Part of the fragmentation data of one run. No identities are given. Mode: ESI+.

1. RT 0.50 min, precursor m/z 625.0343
Product m/z	Intensity
393.9716	3
455.9881	2
475.9938	3
477.9904	4
540.0057	11
558.0178	4
622.0291	100
623.0322	17

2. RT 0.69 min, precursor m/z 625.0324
Product m/z	Intensity
393.9700	2
475.9953	2
477.9895	5
540.0057	12
558.0165	4
622.0287	100
623.0313	18

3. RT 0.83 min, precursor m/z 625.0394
Product m/z	Intensity
393.9707	3
455.9891	2
475.9953	3
477.9895	4
540.0069	10
558.0170	3
622.0283	100
623.0315	17

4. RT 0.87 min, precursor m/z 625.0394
Product m/z	Intensity
393.9716	2
475.9932	2
477.9905	4
540.0062	11
558.0161	4
622.0284	100
623.0311	18

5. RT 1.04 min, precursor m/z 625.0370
Product m/z	Intensity
393.9708	2
455.9882	2
475.9937	2
477.9894	4
540.0071	11
558.0151	4
622.0292	100
623.0328	18

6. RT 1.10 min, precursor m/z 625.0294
Product m/z	Intensity
393.9717	3
455.9856	2
475.9961	2
477.9917	4
540.0067	11
558.0148	4
622.0287	100
623.0305	18

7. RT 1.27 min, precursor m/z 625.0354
Product m/z	Intensity
393.9698	2
455.9877	2
475.9946	3
477.9901	4
540.0067	11
558.0178	3
622.0287	100
623.0323	19

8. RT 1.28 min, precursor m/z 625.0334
Product m/z	Intensity
393.9715	3
455.9879	2
475.9933	2
477.9895	5
540.0066	12
558.0178	4
622.0289	100
623.0323	17

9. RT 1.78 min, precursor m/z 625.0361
Product m/z	Intensity
393.9718	3
455.9906	3
475.9935	3
477.9904	5
540.0063	12
558.0168	4
622.0289	100
623.0316	18

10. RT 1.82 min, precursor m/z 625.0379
Product m/z	Intensity
393.9712	3
415.9727	2
455.9872	2
475.9952	3
477.9891	5
540.0060	11
558.0194	4
622.0286	100
623.0325	17

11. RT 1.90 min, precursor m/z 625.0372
Product m/z	Intensity
393.9695	2
455.9867	2
477.9910	4
540.0073	10
558.0177	3
622.0289	100
623.0316	17

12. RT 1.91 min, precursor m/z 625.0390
Product m/z	Intensity
393.9711	3
455.9878	3
475.9938	3
477.9903	5
540.0056	13
558.0176	4
622.0283	100
623.0312	18

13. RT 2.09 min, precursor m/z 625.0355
Product m/z	Intensity
393.9716	2
475.9943	3
477.9895	4
540.0063	11
558.0181	3
622.0287	100
623.0328	19

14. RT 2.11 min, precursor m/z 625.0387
Product m/z	Intensity
393.9700	3
413.9779	2
455.9863	2
477.9900	5
540.0065	12
558.0168	4
622.0287	100
623.0319	20

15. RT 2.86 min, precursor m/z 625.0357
Product m/z	Intensity
393.9735	3
455.9880	2
475.9949	2
477.9889	4
540.0057	12
558.0182	4
622.0285	100
623.0305	18

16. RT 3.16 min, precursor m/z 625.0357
Product m/z	Intensity
393.9720	2
475.9958	2
477.9897	5
540.0062	11
558.0178	3
622.0286	100
623.0328	16

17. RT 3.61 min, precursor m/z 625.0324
Product m/z	Intensity
393.9712	3
475.9947	2
477.9889	4
540.0058	11
558.0174	4
622.0294	100
623.0317	18

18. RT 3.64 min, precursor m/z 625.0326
Product m/z	Intensity
393.9709	2
475.9927	3
477.9912	4
540.0060	11
558.0173	4
622.0285	100
623.0316	19

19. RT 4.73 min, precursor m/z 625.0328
Product m/z	Intensity
393.9695	2
455.9886	2
475.9935	2
477.9899	4
540.0063	10
558.0172	4
622.0286	100
623.0325	18

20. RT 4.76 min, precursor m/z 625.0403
Product m/z	Intensity
393.9717	2
455.9885	2
475.9931	2
477.9889	4
540.0055	11
558.0166	3
622.0293	100
623.0328	18

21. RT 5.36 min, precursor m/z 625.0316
Product m/z	Intensity
393.9704	2
455.9875	2
475.9935	2
477.9886	4
540.0059	11
558.0179	3
622.0287	100
623.0314	18

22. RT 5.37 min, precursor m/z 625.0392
Product m/z	Intensity
393.9736	2
413.9772	2
475.9943	2
477.9901	4
540.0068	11
558.0178	4
622.0291	100
623.0322	18

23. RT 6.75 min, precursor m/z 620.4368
Product m/z	Intensity
125.9916	5
287.9497	3
288.9301	3
289.9444	5
290.9293	4
291.9398	4
311.9474	4
329.9600	3
331.9561	13
333.9467	3
351.9621	8
353.9548	5
371.9679	3
373.9655	5
393.9706	18
395.9630	5
413.9781	14
415.9733	16
455.9878	17
457.9825	5
475.9937	26
477.9910	30
478.9900	4
494.0036	3
540.0064	100
541.0097	10
558.0159	32
602.0319	3

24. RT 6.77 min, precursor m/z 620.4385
Product m/z	Intensity
125.9917	3
245.9350	3
248.9815	4
269.9376	4
287.9464	4
289.9438	5
290.9265	3
291.9394	4
329.9600	5
331.9516	8
333.9509	3
349.9641	3
351.9607	8
353.9576	6
391.9823	3
393.9693	19
395.9677	3
413.9749	12
415.9732	10
455.9878	17
456.9897	3
457.9795	5
475.9935	19
477.9908	36
478.9858	4
540.0065	100
541.0090	15
558.0154	34

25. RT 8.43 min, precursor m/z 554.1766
Product m/z	Intensity
73.0475	20
149.0457	6
207.0307	12
223.0633	76
224.0624	17
225.0440	43
226.0435	11
266.9992	24
268.9903	6
281.0527	31
282.0558	12
283.0485	7
285.0094	51
286.0129	14
287.0084	7
299.0619	62
300.0618	18
301.0614	12
311.2952	7
355.0709	100
356.0723	38
357.0681	24
358.0672	6
371.1015	16
372.1051	6
550.6336	11
551.6328	57
552.6371	12

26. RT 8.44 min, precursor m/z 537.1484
Product m/z	Intensity
73.0466	28
149.0454	11
167.0565	13
207.0336	32
208.0362	10
223.0650	57
224.0660	11
225.0419	42
226.0397	9
266.9985	41
268.0000	14
268.9955	9
281.0512	26
282.2808	9
285.0095	81
286.0093	9
287.0071	12
299.0594	63
300.0670	20
301.0564	15
307.1092	8
355.0706	100
356.0703	42
357.0660	32
359.0312	10
363.1722	14
371.0991	21
497.2748	17

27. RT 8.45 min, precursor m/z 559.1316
Product m/z	Intensity
73.0463	4
207.0277	2
208.0275	2
223.0647	7
224.0637	3
225.0587	6
226.0439	3
227.0222	3
267.0029	3
267.9990	3
268.9974	3
281.0501	3
283.0532	3
284.0347	2
285.0106	4
286.0098	2
299.0618	6
301.0600	2
311.2885	3
355.0714	6
356.0728	5
357.0642	13
358.0723	3
373.0924	3
374.1042	2
431.0897	2
559.1304	100

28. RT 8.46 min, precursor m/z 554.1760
Product m/z	Intensity
73.0475	17
199.1336	18
207.0328	13
223.0634	75
224.0628	15
225.0430	30
226.0431	10
227.0357	6
266.9990	23
281.0522	20
282.0531	5
283.0504	6
285.0096	24
286.0124	12
297.0802	7
299.0199	5
299.0612	46
300.0651	10
301.0629	8
311.2944	33
355.0706	90
356.0706	26
357.0679	15
371.1081	13
373.0846	6
550.6229	23
551.6342	100
552.6415	19

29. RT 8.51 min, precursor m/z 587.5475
Product m/z	Intensity
519.2720	3
587.5516	100

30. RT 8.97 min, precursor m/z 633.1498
Product m/z	Intensity
219.1377	3
223.0630	6
225.0549	3
267.0004	3
268.9983	5
285.0031	3
287.0037	3
299.0610	7
301.0675	5
311.2923	6
355.0745	7
356.0693	8
357.0671	8
358.0725	5
419.1269	3
633.1514	100

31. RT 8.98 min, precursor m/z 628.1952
Product m/z	Intensity
73.0473	6
149.0443	5
207.0324	7
223.0635	52
224.0631	6
225.0435	18
227.0427	5
267.0009	15
268.0006	8
281.0515	18
282.0511	8
285.0114	36
286.0087	5
297.0836	7
299.0631	34
300.0646	8
301.0587	7
341.0165	13
355.0695	100
356.0679	34
357.0686	20
359.0280	19
360.0280	7
361.0296	5
371.1015	22
372.1025	9
373.0999	7
429.0891	15

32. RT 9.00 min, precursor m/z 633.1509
Product m/z	Intensity
223.0631	6
224.0636	2
225.0567	3
267.0015	2
269.0021	1
281.0509	2
283.0481	1
283.2657	2
285.0101	4
286.0107	1
287.0094	2
299.0624	2
300.0652	2
301.0603	2
342.0205	1
343.0174	2
355.0677	5
356.0737	5
357.0665	11
358.0684	4
359.0258	1
359.0669	2
360.0309	2
361.0240	2
371.0969	2
373.1007	2
431.0854	2
633.1504	100

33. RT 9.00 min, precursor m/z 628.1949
Product m/z	Intensity
73.0482	7
149.0447	6
167.0565	5
207.0324	9
223.0645	45
224.0644	17
225.0442	18
266.9995	21
281.0524	20
282.0524	8
285.0096	35
286.0097	9
287.0080	5
297.0810	6
299.0633	41
300.0610	13
301.0595	5
341.0170	10
355.0699	100
356.0707	35
357.0671	21
359.0291	17
360.0314	4
361.0274	4
371.1011	17
372.1042	6
373.0895	7
429.0883	7

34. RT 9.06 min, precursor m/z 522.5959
Product m/z	Intensity
522.6002	100

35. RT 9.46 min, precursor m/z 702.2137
Product m/z	Intensity
149.0438	9
167.0562	6
223.0631	43
224.0656	6
225.0410	7
266.9985	14
281.0518	17
285.0101	20
297.0798	6
299.0619	36
300.0650	9
303.0188	5
341.0191	15
342.0164	7
343.0136	5
355.0702	100
356.0723	33
357.0680	22
359.0278	29
360.0287	11
361.0300	6
371.1013	30
372.1017	14
373.0943	7
429.0909	21
430.0886	9
431.0874	7
445.1195	13

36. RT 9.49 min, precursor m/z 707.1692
Product m/z	Intensity
223.0632	6
224.0644	2
225.0440	2
227.0445	1
266.9989	2
281.0544	2
283.0497	2
285.0084	3
286.0105	2
287.0087	2
299.0627	3
300.0623	2
301.0618	3
355.0712	6
356.0686	6
357.0697	7
358.0694	2
359.0271	3
359.0641	2
360.0318	2
361.0270	4
371.1034	2
372.1063	2
373.0994	2
429.0861	1
430.0878	2
431.0877	2
707.1694	100

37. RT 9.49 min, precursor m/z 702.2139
Product m/z	Intensity
73.0475	6
149.0444	9
223.0633	40
224.0638	7
225.0463	17
266.9983	12
281.0520	20
285.0106	25
286.0097	7
287.0096	6
297.0816	7
299.0632	33
300.0641	11
341.0188	27
342.0176	5
355.0706	100
356.0719	32
357.0662	18
359.0284	32
360.0284	14
361.0284	9
371.0996	28
372.1028	7
373.0975	5
429.0885	21
430.0897	11
431.0868	9
445.1220	7

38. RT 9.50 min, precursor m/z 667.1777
Product m/z	Intensity
73.0478	30
147.0639	17
149.0440	40
167.0558	24
207.0276	11
221.0848	23
225.0434	35
226.0450	14
239.0959	41
266.9994	18
281.0520	16
283.2636	12
284.2626	9
284.8143	12
285.0087	19
299.0605	22
300.0637	17
311.2972	100
312.3005	20
341.0172	71
342.0197	20
355.0686	45
356.0709	26
359.0293	85
360.0290	31
361.0271	26
400.9886	9
429.0881	31

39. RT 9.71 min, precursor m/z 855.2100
Product m/z	Intensity
223.0675	5
225.0397	4
225.0656	4
266.9996	4
281.0508	4
286.0121	5
297.0857	3
299.0637	12
300.0684	7
302.0634	4
341.0214	11
342.0173	4
355.0719	34
356.0730	18
357.0690	28
358.0675	9
359.0315	10
360.0303	5
361.0088	4
371.1014	11
372.1033	11
373.0947	6
429.0934	5
430.0966	6
431.0893	8
445.1211	4
447.1173	3
855.2061	100

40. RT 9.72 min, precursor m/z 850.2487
Product m/z	Intensity
149.0429	4
221.0869	5
223.0634	20
239.1002	6
266.9999	6
281.0529	14
282.0548	7
285.0141	15
286.0059	5
297.0888	5
299.0643	20
341.0183	15
342.0178	5
343.0126	5
355.0700	100
356.0710	40
357.0641	24
358.0659	5
359.0286	20
360.0276	7
361.0299	7
371.1011	28
372.1035	18
373.0814	5
429.0903	22
430.0891	11
445.1249	10
446.1188	4

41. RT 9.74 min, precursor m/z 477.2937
Product m/z	Intensity
91.0543	5
147.1159	9
153.0025	6
177.0134	6
201.0869	4
253.0429	100
254.0454	14
271.0504	9
307.1088	6
309.1048	57
310.1114	14
327.1229	5
363.1715	8
365.1685	37
366.1697	7
383.1786	4

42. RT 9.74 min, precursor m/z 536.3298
Product m/z	Intensity
147.1173	9
177.0109	6
223.0669	5
253.0428	55
254.0480	4
254.2467	4
271.0530	5
281.2965	10
282.2793	61
283.2815	9
299.3039	12
309.1043	100
310.1111	18
318.7943	4
327.1132	7
355.0700	6
363.7943	8
365.1669	98
366.1703	18
367.1697	5
381.7988	4
383.1793	7
421.2270	27
422.2360	4
477.2804	4
478.2993	4
499.2738	34
500.2717	5

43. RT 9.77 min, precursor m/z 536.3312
Product m/z	Intensity
147.1189	4
253.0425	16
256.2638	4
281.2927	13
282.2807	100
283.2827	17
284.2903	4
299.3031	14
300.3078	4
309.1045	22
310.1043	5
318.7907	5
355.0783	6
363.1707	4
363.7879	4
365.1665	29
366.1665	4
371.1601	4
408.7946	4
421.2353	10
453.7879	3
499.2694	6
533.3672	4

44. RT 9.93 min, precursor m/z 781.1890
Product m/z	Intensity
223.0624	6
224.0633	2
225.0455	3
281.0518	3
283.0478	2
285.0082	4
299.0629	7
300.0612	2
301.0608	3
341.0154	2
342.0207	2
343.0143	2
355.0707	13
356.0698	12
357.0685	9
358.0684	3
359.0293	4
360.0277	3
361.0278	3
371.1019	3
372.1009	5
373.0981	4
374.0983	2
429.0914	2
430.0886	3
431.0859	4
447.1175	3
781.1884	100

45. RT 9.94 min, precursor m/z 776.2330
Product m/z	Intensity
149.0460	8
167.0558	6
223.0641	34
224.0650	9
225.0442	8
266.9982	10
281.0529	21
285.0093	17
286.0090	5
297.0847	9
299.0623	43
300.0612	10
341.0194	18
355.0712	100
356.0721	36
357.0676	19
359.0287	30
360.0285	8
361.0258	7
371.1009	33
372.1018	13
373.0961	8
415.0378	9
429.0879	25
430.0930	9
431.0849	7
445.1224	8
446.1196	6

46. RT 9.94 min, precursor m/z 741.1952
Product m/z	Intensity
73.0474	10
147.0654	17
149.0461	39
167.0554	29
207.0333	8
221.0842	26
225.0428	21
239.0962	26
281.0513	63
282.0537	12
283.0481	10
285.0092	12
299.0618	100
300.0640	27
301.0582	16
326.9666	10
341.0182	30
342.0184	9
343.0128	7
344.9800	17
355.0710	23
356.0719	10
359.0278	50
360.0299	17
361.0298	11
415.0371	34
416.0385	12
429.0875	13

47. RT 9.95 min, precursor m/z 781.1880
Product m/z	Intensity
147.0660	2
223.0628	7
224.0660	4
225.0526	4
281.0518	5
282.0543	2
283.0474	4
285.0103	4
286.0114	2
287.0109	3
299.0641	8
300.0644	5
301.0617	5
341.0213	2
343.0129	3
355.0696	17
356.0702	12
357.0680	16
358.0694	4
359.0278	5
360.0317	4
361.0276	5
371.1040	4
372.1022	3
373.0991	4
430.0902	4
431.0849	3
781.1877	100

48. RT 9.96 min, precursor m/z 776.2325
Product m/z	Intensity
149.0460	10
167.0542	10
223.0635	35
224.0624	6
225.0442	11
266.9985	11
281.0513	18
285.0112	20
286.0109	7
297.0829	11
299.0625	37
300.0640	13
301.0606	7
341.0176	16
342.0215	6
355.0701	100
356.0709	35
357.0705	19
359.0292	34
360.0295	11
371.1001	39
372.1024	10
373.0950	8
415.0359	5
429.0872	25
430.0894	9
431.0861	7
445.1198	9

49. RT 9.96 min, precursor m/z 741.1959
Product m/z	Intensity
73.0467	9
147.0658	23
149.0446	40
167.0553	33
168.0554	7
221.0844	23
225.0452	15
239.0955	33
240.0959	7
281.0514	50
282.0502	11
285.0119	9
299.0615	100
300.0627	29
301.0601	18
326.9692	7
341.0178	30
342.0182	12
343.0137	7
344.9771	19
355.0707	22
356.0709	10
359.0291	49
360.0283	17
361.0259	16
415.0363	34
416.0386	9
429.0882	17

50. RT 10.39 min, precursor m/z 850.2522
Product m/z	Intensity
149.0450	7
223.0645	20
224.0642	5
225.0435	6
267.0012	6
281.0511	15
282.0499	5
285.0116	16
297.0833	9
299.0616	30
300.0616	8
341.0211	14
343.0148	5
355.0708	100
356.0706	34
357.0685	17
359.0290	29
360.0287	10
361.0285	7
371.1014	38
372.1021	13
373.0964	10
415.0346	5
429.0872	23
430.0883	10
431.0876	6
445.1188	12
446.1181	5

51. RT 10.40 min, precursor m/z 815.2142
Product m/z	Intensity
73.0474	10
147.0664	11
149.0444	16
167.0560	12
221.0846	20
222.0858	7
225.0430	15
239.0954	36
240.0965	5
267.0023	9
281.0508	25
282.0509	9
285.0101	19
286.0129	5
299.0627	47
300.0614	13
301.0589	6
341.0179	11
344.9760	10
355.0705	100
356.0714	25
357.0669	20
359.0283	21
360.0311	6
361.0247	5
415.0383	14
416.0336	6
417.0389	5

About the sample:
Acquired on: maXis
Study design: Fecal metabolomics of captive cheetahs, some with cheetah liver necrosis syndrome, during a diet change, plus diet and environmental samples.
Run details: run type: blank
Study: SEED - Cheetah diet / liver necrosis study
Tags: cheetah, liver, diet, food, fecal
Repository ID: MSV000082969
